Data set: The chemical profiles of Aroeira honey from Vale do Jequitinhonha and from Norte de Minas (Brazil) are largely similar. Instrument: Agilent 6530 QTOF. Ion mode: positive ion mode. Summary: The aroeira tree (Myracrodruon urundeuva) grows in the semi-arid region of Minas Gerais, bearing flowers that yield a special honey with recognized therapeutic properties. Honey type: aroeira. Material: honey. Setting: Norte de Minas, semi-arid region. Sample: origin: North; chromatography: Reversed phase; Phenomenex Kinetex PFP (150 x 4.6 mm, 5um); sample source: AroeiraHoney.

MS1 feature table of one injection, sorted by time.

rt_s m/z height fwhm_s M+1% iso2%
551 553.271 1.0e3 4 - -
551 446.267 3.2e3 6 - -
551 195.078 2.7e3 4 - -
551 290.093 2.7e3 4 - -
551 399.260 2.1e3 6 41 -
551 379.150 1.9e3 8 - -
551 477.234 1.5e3 3 - -
551 302.192 1.3e3 3 - -
551 171.138 1.3e3 5 - -
551 425.127 1.0e3 4 - -
552 207.114 4.2e3 3 - -
552 543.108 3.1e3 4 32 -
552 123.117 2.6e3 4 - -
552 452.283 2.5e3 4 - -
552 383.299 2.4e3 7 - -
552 577.090 2.3e3 4 - -
552 124.990 2.2e3 5 - -
552 447.264 2.1e3 5 - -
552 599.069 1.7e3 4 - -
552 182.622 1.6e3 3 - -
552 309.095 1.6e3 7 - -
552 108.997 1.5e3 6 - -
552 138.068 1.5e3 5 - -
552 443.138 1.4e3 5 - -
552 413.193 1.3e3 5 - -
552 231.080 1.3e3 5 - -
552 142.947 1.2e3 7 - -
552 473.185 1.1e3 5 - -
552 243.024 4.5e3 5 16 -
552 401.249 4.4e3 3 22 -
552 565.106 4.1e3 4 - -
552 105.070 4.1e3 6 - -
552 182.124 4.1e3 3 - -
552 263.130 3.9e3 3 - -
552 571.144 3.8e3 4 - -
552 365.227 3.5e3 3 - -
552 119.086 3.4e3 5 - -
552 249.092 2.9e3 7 - -
552 579.087 2.6e3 4 - -
552 421.253 2.6e3 3 - -
552 325.026 2.5e3 4 - -
552 221.103 2.2e3 5 - -
552 241.107 2.2e3 4 - -
552 527.229 2.1e3 3 - -
552 285.056 2.1e3 5 - -
552 497.236 2.0e3 4 - -
552 120.092 2.0e3 3 - -
552 601.067 1.9e3 5 - -
552 123.013 1.9e3 4 - -
552 471.187 1.8e3 4 - -
552 619.075 1.7e3 3 - -
552 567.109 1.7e3 4 - -
552 277.095 1.7e3 5 - -
552 621.070 1.6e3 4 - -
552 237.078 1.6e3 5 - -
552 213.106 1.5e3 4 - -
552 625.109 1.3e3 4 - -
552 378.990 1.2e3 4 - -
552 459.210 1.2e3 4 - -
552 380.987 1.2e3 6 - -
552 277.050 1.1e3 5 - -
552 409.149 1.1e3 5 - -
552 428.199 1.0e3 3 - -
552 535.181 1.0e3 2 - -
553 225.058 4.5e3 4 - -
553 143.002 4.5e3 5 - -
553 541.109 4.1e3 4 - -
553 193.109 4.0e3 4 - -
553 245.063 3.1e3 4 - -
553 573.143 2.9e3 4 - -
553 111.011 2.8e3 6 - -
553 545.133 2.7e3 3 - -
553 393.121 2.3e3 5 39 -
553 430.202 2.3e3 4 - -
553 547.133 2.1e3 3 - -
553 291.080 2.1e3 5 - -
553 623.111 2.0e3 3 - -
553 237.081 2.0e3 6 - -
553 465.234 1.9e3 5 - -
553 141.023 1.9e3 3 - -
553 266.068 1.8e3 4 - -
553 277.098 1.7e3 3 - -
553 269.075 1.6e3 5 - -
553 348.052 1.5e3 3 - -
553 588.131 1.3e3 4 - -
553 466.186 1.3e3 4 - -
553 383.237 1.3e3 3 - -
553 323.109 1.2e3 5 - -
553 194.112 1.2e3 5 - -
553 354.150 1.1e3 3 - -
553 133.101 1.1e3 10 - -
553 339.084 1.1e3 3 - -
553 387.168 3.6e3 6 - -
553 223.064 2.4e3 5 - -
553 465.190 2.2e3 5 - -
553 267.066 1.8e3 13 - -
553 105.044 1.7e3 4 - -
553 119.017 1.5e3 5 - -
553 331.058 1.5e3 4 - -
553 305.055 1.5e3 4 - -
553 250.094 1.1e3 4 - -
553 231.118 1.1e3 4 - -
553 139.006 1.0e3 9 - -
553 231.085 1.0e3 3 - -
554 581.264 1.8e3 6 - -
554 437.293 1.1e3 4 - -
554 194.155 1.0e3 2 - -
554 541.224 2.7e3 6 38 -
554 371.174 2.5e3 2 - -
554 439.233 1.8e3 6 - -
555 303.129 1.5e3 4 - -
555 147.056 3.2e3 5 - -
555 318.110 1.8e3 5 - -
555 228.101 1.1e3 8 - -
555 308.130 1.1e3 4 - -
555 362.198 1.0e3 2 - -
556 233.132 9.8e2 3 - -
556 258.114 4.6e3 3 - -
556 167.108 1.5e3 4 - -
556 234.146 1.1e3 4 - -
556 200.110 1.0e3 5 - -
557 123.099 1.9e3 28 - -
557 239.083 1.0e3 6 - -
557 483.152 9.9e2 4 - -
557 114.092 1.6e3 27 - -
557 261.054 1.4e3 3 - -
557 245.082 1.4e3 5 - -
557 216.123 1.3e3 10 - -
557 193.142 1.2e3 6 - -
557 201.122 1.1e3 19 - -
558 285.124 4.0e3 4 - -
558 271.087 3.8e3 4 - -
558 319.173 2.5e3 6 - -
558 264.122 2.0e3 10 - -
558 149.058 1.4e3 8 - -
558 513.161 1.2e3 7 - -
558 138.964 1.2e3 5 - -
558 336.108 1.1e3 6 - -
558 289.162 3.7e3 5 - -
558 411.161 2.8e3 5 - -
558 265.022 1.1e3 6 - -
558 178.086 1.1e3 5 - -
558 141.037 1.1e3 10 - -
559 169.076 1.8e3 5 - -
559 469.136 1.0e3 3 - -
560 215.081 3.6e3 5 - -
560 309.127 1.2e3 6 - -
560 473.824 1.0e3 6 - -
560 347.084 1.6e3 7 - -
561 337.089 1.5e3 8 - -
561 130.066 1.6e3 9 - -
562 381.138 2.4e3 4 - -
562 347.119 2.2e3 6 - -
562 217.100 1.9e3 5 - -
562 188.071 1.7e3 10 - -
562 349.100 1.3e3 17 - -
562 249.026 2.8e3 5 - -
562 217.104 2.2e3 4 - -
562 351.106 1.9e3 7 - -
562 441.802 1.8e3 25 - -
562 153.028 1.8e3 7 - -
562 353.303 1.4e3 9 - -
562 365.106 1.3e3 13 - -
562 313.126 1.1e3 4 - -
562 276.956 1.1e3 4 - -
563 265.004 4.1e3 5 - -
563 107.050 3.9e3 5 - -
563 191.002 3.4e3 5 - -
563 347.123 2.5e3 10 - -
563 351.135 1.5e3 6 - -
563 163.977 1.2e3 4 - -
563 383.064 1.1e3 3 - -
563 241.944 2.6e3 60 - -
563 251.014 2.4e3 6 - -
563 147.984 1.9e3 4 - -
563 385.051 1.8e3 4 - -
563 244.046 1.8e3 5 - -
563 175.007 1.5e3 5 - -
563 123.045 1.5e3 4 - -
563 315.157 1.4e3 10 - -
563 399.126 1.4e3 22 - -
563 309.123 1.4e3 4 - -
563 427.038 1.3e3 3 - -
563 257.095 1.2e3 5 - -
563 105.043 1.2e3 7 - -
563 483.146 1.2e3 4 - -
563 137.055 1.1e3 5 - -
564 399.042 3.0e3 2 23 -
564 286.203 2.7e3 4 - -
564 379.100 2.4e3 5 - -
564 204.011 2.3e3 4 - -
564 421.021 2.3e3 4 - -
564 303.138 1.7e3 11 - -
564 275.995 1.3e3 5 - -
564 300.997 1.2e3 5 - -
564 316.975 1.2e3 5 - -
564 358.151 1.1e3 5 - -
564 943.993 1.0e3 5 - -
564 359.132 2.0e3 6 - -
564 111.045 1.5e3 12 - -
